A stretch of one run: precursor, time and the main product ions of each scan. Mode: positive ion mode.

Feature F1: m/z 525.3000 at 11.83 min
s (over 40%) | 525.301
m (10 to 40%) | 468.232, 469.241
w (up to 10%) | 125.057, 139.930, 205.120, 233.062, 358.803, 411.156, 468.002, 470.242, 485.362, 522.608, 523.349

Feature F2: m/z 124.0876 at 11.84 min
s (over 40%) | 124.088
m (10 to 40%) | 123.092, 124.040
w (up to 10%) | 123.056, 123.965

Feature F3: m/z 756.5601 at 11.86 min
s (over 40%) | 184.074, 756.560
w (up to 10%) | 185.077

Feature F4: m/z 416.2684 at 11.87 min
s (over 40%) | 395.758
m (10 to 40%) | 97.032, 195.069, 361.188, 395.691, 396.753, 397.246, 397.757, 404.764, 405.260, 405.756, 406.256
w (up to 10%) | 314.183, 385.260

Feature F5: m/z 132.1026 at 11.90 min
s (over 40%) | 86.099, 132.104
m (10 to 40%) | 88.005, 100.017, 106.018, 111.021
w (up to 10%) | 95.969

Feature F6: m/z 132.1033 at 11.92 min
s (over 40%) | 86.098, 132.101
m (10 to 40%) | 79.002, 88.007, 97.009, 109.020, 116.974, 121.020, 125.956
w (up to 10%) | 87.098, 111.017, 115.964, 121.966

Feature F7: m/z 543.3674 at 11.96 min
s (over 40%) | 543.365
m (10 to 40%) | 541.392
w (up to 10%) | 123.119, 202.166, 235.094, 260.176, 273.263, 274.192, 359.066, 417.342, 523.501, 525.461, 540.408, 540.527

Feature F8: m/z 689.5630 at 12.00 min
s (over 40%) | 184.074
m (10 to 40%) | 552.537, 689.562
w (up to 10%) | 125.001, 185.078, 553.539, 686.430, 686.456, 686.512, 687.428

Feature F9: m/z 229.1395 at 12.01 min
s (over 40%) | 229.141
w (up to 10%) | 80.947, 116.952, 138.977, 184.901, 186.983

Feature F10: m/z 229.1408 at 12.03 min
s (over 40%) | 229.144
m (10 to 40%) | 107.052, 109.065, 119.976, 142.964, 142.997, 144.988, 148.087, 163.969, 186.987, 213.114
w (up to 10%) | 181.977

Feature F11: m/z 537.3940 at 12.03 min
s (over 40%) | 258.159, 537.387
m (10 to 40%) | 85.105, 173.092, 191.110, 299.312, 334.217, 398.754, 431.390, 485.356, 504.413, 516.440, 520.510, 535.371

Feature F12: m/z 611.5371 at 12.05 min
s (over 40%) | 611.532
m (10 to 40%) | 115.088, 337.168, 351.292, 369.310, 608.470, 609.362
w (up to 10%) | 184.072, 279.230, 327.360, 335.156, 352.288, 608.403, 609.491

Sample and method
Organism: Mus musculus
Instrument: maXis
Preparation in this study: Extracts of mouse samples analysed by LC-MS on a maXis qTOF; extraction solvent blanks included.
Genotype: wild type
Model: MUP-uPA
Dataset: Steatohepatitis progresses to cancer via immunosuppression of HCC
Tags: HCC, NAFLD, NASH
Repository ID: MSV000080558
